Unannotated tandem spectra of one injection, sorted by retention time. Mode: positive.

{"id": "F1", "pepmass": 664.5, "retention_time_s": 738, "mz": [664.5,523.5,254.3,123.2,109.2,95.2,81.2], "intensity": [25,100,6,11,16,22,11]}

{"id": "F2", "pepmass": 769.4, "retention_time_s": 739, "mz": [769.4,737.4,707.4,705.4,675.4,669.4,643.4,625.4,593.3,457.3,407.2,375.2,363.2,333.2,331.2,319.2,264.2,263.2,245.2,193.2,191.2,183.1,179.2,153.1,151.1,149.2,139.1,137.1,135.1,133.2,125.2,123.2,109.2,107.2,99.1,71.1], "intensity": [36,11,15,7,10,9,13,10,11,12,38,15,12,9,30,10,17,100,9,7,8,7,21,17,10,17,15,46,8,7,12,19,18,9,14,9]}

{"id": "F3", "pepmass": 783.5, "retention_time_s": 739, "mz": [783.5,721.5,689.4,669.4,657.4,625.4,593.4,407.2,375.2,363.2,333.2,331.2,319.2,263.2,247.2,245.2,193.2,191.2,183.1,179.2,153.1,151.1,149.2,147.2,139.1,137.1,135.1,133.2,125.2,123.2,113.1,111.2,109.1,107.2,99.1,71.1], "intensity": [24,25,14,9,16,19,16,25,11,19,10,38,11,100,10,10,9,8,8,26,18,14,20,8,22,63,11,8,15,23,8,8,24,10,14,10]}

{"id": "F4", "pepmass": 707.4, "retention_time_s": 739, "mz": [707.4,675.4,643.4,625.4,593.3,413.3,399.2,381.2,363.2,331.2,263.2,245.2,219.2,203.2,195.2,193.2,181.1,179.2,175.2,169.1,163.2,161.2,149.2,139.1,137.1,135.1,125.2,123.2,119.2,111.2,109.2,99.1,93.2,85.2,71.1], "intensity": [32,19,26,20,18,6,9,11,23,59,100,9,10,7,6,10,8,37,11,6,8,13,38,21,45,19,18,36,7,15,36,23,10,5,13]}

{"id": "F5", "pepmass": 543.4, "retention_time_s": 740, "mz": [543.4,359.3,341.3,324.2,212.2,195.2,161.1,147.1,130.1,115.2,107.2,98.1,84.1], "intensity": [35,26,58,14,6,6,24,20,100,21,4,18,31]}

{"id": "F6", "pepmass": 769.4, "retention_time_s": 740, "mz": [769.4,737.4,707.4,675.4,669.4,643.4,625.4,593.3,457.3,407.2,375.2,363.2,333.2,331.2,319.2,264.2,263.2,245.2,193.2,191.2,183.1,179.2,155.1,153.1,151.1,149.2,139.1,137.1,135.1,133.2,125.2,123.2,109.2,107.2,99.1,71.1], "intensity": [32,11,14,10,9,13,9,10,11,35,15,12,9,29,10,17,100,10,7,8,8,20,7,18,10,16,15,47,8,7,12,19,18,9,15,8]}

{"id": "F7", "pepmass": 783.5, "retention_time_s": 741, "mz": [783.5,721.4,689.4,669.4,657.4,625.4,593.3,407.2,375.2,363.2,333.2,331.2,319.2,263.2,247.2,245.2,193.2,191.2,183.1,179.2,175.2,161.2,153.1,151.1,149.2,139.1,137.1,135.1,133.2,125.2,123.2,111.2,109.1,107.2,99.1,71.1], "intensity": [25,23,13,7,13,15,13,21,10,14,9,36,9,100,9,11,10,8,9,27,7,7,16,15,21,19,57,10,7,14,24,8,26,10,16,8]}

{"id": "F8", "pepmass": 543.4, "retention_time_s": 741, "mz": [543.4,359.3,341.3,324.2,313.2,212.1,196.2,188.1,161.1,147.1,130.1,115.2,101.2,84.1], "intensity": [27,22,53,11,5,12,9,11,14,20,100,10,10,27]}

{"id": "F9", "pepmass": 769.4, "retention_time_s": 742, "mz": [769.4,737.4,707.4,675.4,643.4,593.3,457.3,407.2,375.2,363.2,333.2,331.2,319.2,263.2,245.2,225.1,219.2,193.2,191.2,183.1,179.2,155.1,153.1,151.1,149.2,147.2,139.1,137.1,135.1,133.2,125.2,123.1,109.2,107.2,99.1,71.1], "intensity": [30,10,12,8,10,8,10,31,14,11,10,28,10,100,10,7,7,8,8,7,22,7,22,11,19,7,16,50,9,8,13,20,21,11,16,8]}

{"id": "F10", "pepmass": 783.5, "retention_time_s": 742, "mz": [783.4,751.4,721.5,689.4,657.4,625.4,593.3,407.2,375.2,363.2,333.2,331.2,263.2,245.2,225.1,219.2,193.2,191.2,183.1,179.2,177.1,167.2,159.2,153.1,149.2,145.2,139.1,137.1,135.1,125.2,123.1,113.1,109.1,99.1,95.1,71.1], "intensity": [27,8,22,13,11,15,12,17,10,14,8,36,100,13,6,8,12,7,7,27,8,6,7,17,23,6,20,64,10,13,24,8,22,14,7,10]}

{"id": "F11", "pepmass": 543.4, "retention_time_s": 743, "mz": [543.4,359.3,341.3,327.2,212.1,196.2,172.1,156.1,147.1,130.1,101.2,84.1,83.2], "intensity": [13,8,20,15,7,6,9,7,22,100,12,28,6]}

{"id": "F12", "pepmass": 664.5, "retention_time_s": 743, "mz": [664.5,523.5,268.3,137.2,123.2,109.2,97.2,95.2,81.2], "intensity": [24,100,6,9,11,16,8,18,11]}

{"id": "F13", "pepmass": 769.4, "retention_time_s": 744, "mz": [769.4,737.4,707.4,643.4,457.2,407.2,375.2,363.2,333.2,331.2,319.2,263.2,245.2,223.2,219.2,193.2,191.2,179.2,175.2,159.2,155.1,153.1,151.1,149.2,139.1,137.1,135.1,133.2,127.1,125.2,123.1,111.2,109.1,107.2,99.1,71.1], "intensity": [30,10,10,8,10,20,12,9,10,23,10,100,13,8,8,11,9,30,8,8,8,42,12,21,18,53,10,8,8,16,26,9,33,13,19,12]}

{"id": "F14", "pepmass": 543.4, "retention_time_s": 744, "mz": [543.4,359.3,345.3,341.3,327.2,310.2,198.2,181.2,172.1,156.1,147.1,130.1,101.2,97.2,84.1], "intensity": [23,5,23,10,45,10,6,7,10,5,23,100,10,5,23]}

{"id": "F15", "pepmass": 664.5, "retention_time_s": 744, "mz": [664.5,523.5,268.3,137.2,123.2,109.2,97.2,95.2,81.2], "intensity": [27,100,5,7,9,15,10,20,12]}

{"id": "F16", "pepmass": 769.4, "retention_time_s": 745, "mz": [769.4,737.4,707.4,687.4,457.2,425.2,407.2,393.2,375.2,333.2,331.2,319.2,263.2,245.2,223.2,219.2,205.2,193.2,191.2,179.2,177.1,155.1,153.1,149.2,139.1,137.1,135.1,133.2,127.1,125.2,123.1,111.2,109.1,99.1,95.1,71.1], "intensity": [33,10,10,8,12,10,14,9,11,10,21,13,100,12,16,8,8,11,8,33,8,9,60,22,20,51,10,9,8,17,25,11,56,21,8,11]}

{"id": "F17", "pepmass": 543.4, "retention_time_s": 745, "mz": [543.4,359.3,355.3,345.3,341.3,327.2,198.2,181.2,163.2,147.1,130.1,101.2,97.2,84.1,83.2], "intensity": [21,5,10,17,9,35,7,6,5,25,100,11,5,28,4]}

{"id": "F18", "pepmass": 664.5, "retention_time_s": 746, "mz": [664.5,523.5,299.3,254.3,137.2,123.2,109.2,97.2,95.2,81.2], "intensity": [27,100,4,5,7,9,14,10,21,13]}

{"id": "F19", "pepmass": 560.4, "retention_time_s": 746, "mz": [560.4,528.3,190.1,160.1,159.1], "intensity": [32,11,9,100,5]}

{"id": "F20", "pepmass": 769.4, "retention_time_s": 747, "mz": [769.4,751.4,737.4,687.4,485.3,457.3,425.2,393.2,375.2,371.2,333.2,331.2,319.2,263.2,245.2,223.2,219.2,205.2,193.2,179.2,155.1,153.1,151.1,149.2,147.2,139.1,137.1,135.1,133.2,127.1,125.2,123.1,113.1,109.1,99.1,71.1], "intensity": [33,9,10,8,8,15,13,13,8,10,11,16,11,100,12,20,9,13,10,37,9,76,9,22,9,21,37,9,10,10,16,24,10,68,18,11]}

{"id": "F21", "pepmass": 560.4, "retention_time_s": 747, "mz": [560.4,528.4,190.1,160.1,159.1], "intensity": [32,12,10,100,5]}

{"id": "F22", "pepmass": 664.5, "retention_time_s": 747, "mz": [664.5,523.5,268.3,254.3,137.2,123.2,109.2,97.2,95.2,81.2], "intensity": [24,100,5,5,8,9,14,10,17,9]}

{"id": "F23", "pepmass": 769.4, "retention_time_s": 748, "mz": [769.4,751.4,737.4,719.4,687.4,457.3,425.2,393.2,371.2,333.2,331.2,319.2,263.2,245.2,223.2,205.2,193.2,179.2,155.1,153.1,151.1,149.2,147.2,139.1,137.1,135.1,133.2,127.1,125.2,123.1,113.1,111.2,109.1,99.1,95.1,71.1], "intensity": [35,8,9,9,10,15,14,13,9,11,17,11,100,10,26,13,8,39,8,83,10,24,10,20,41,9,8,11,18,22,11,9,74,20,9,11]}

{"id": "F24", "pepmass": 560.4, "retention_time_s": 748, "mz": [560.4,528.3,190.1,160.1,159.1,105.1], "intensity": [30,10,11,100,5,4]}

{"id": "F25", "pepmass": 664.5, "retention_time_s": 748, "mz": [664.5,523.5,268.3,254.3,137.2,123.2,109.2,97.2,95.2,81.2], "intensity": [27,100,6,5,9,10,15,10,20,12]}

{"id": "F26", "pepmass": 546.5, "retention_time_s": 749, "mz": [546.5,544.3,528.5,212.1,196.2,172.1,160.1,137.2,130.1,123.2,95.2], "intensity": [100,10,11,5,4,5,6,4,5,5,7]}

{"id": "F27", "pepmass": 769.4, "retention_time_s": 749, "mz": [769.4,751.4,737.4,687.4,643.4,457.3,425.2,393.2,371.2,333.2,331.2,263.2,245.2,223.2,219.2,205.2,193.2,191.2,179.2,175.2,159.2,155.1,153.1,149.2,145.2,139.1,137.1,135.1,133.2,125.2,123.1,121.2,111.2,109.1,99.1,71.1], "intensity": [39,10,10,9,9,14,12,13,9,8,15,100,10,26,10,11,12,9,38,9,9,9,82,22,8,18,41,11,12,20,22,8,10,84,24,11]}

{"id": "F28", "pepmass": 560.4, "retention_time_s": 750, "mz": [560.4,528.4,190.1,160.1,159.1], "intensity": [29,11,9,100,6]}

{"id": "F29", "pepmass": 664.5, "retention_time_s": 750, "mz": [664.5,523.5,299.3,254.3,137.2,123.2,109.2,95.2,85.2,81.2], "intensity": [28,100,6,7,8,10,14,22,9,11]}

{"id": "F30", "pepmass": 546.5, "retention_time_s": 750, "mz": [546.5,544.3,528.5,322.2,212.1,196.2,176.1,163.2,160.1,137.2,130.1,123.2,119.2,95.2,84.1], "intensity": [100,16,12,7,8,5,9,4,35,5,13,5,5,7,4]}

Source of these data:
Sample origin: Streptomyces sp.
Sample: method: positive mode LC-MS/MS; material: culture supernatant and cell pellet extract; strain: SCSIO 001680 (strain 63); time: 6 days; medium: R5A
Project: Streptomyces sp. SCSIO 001680 associated with nudibranch
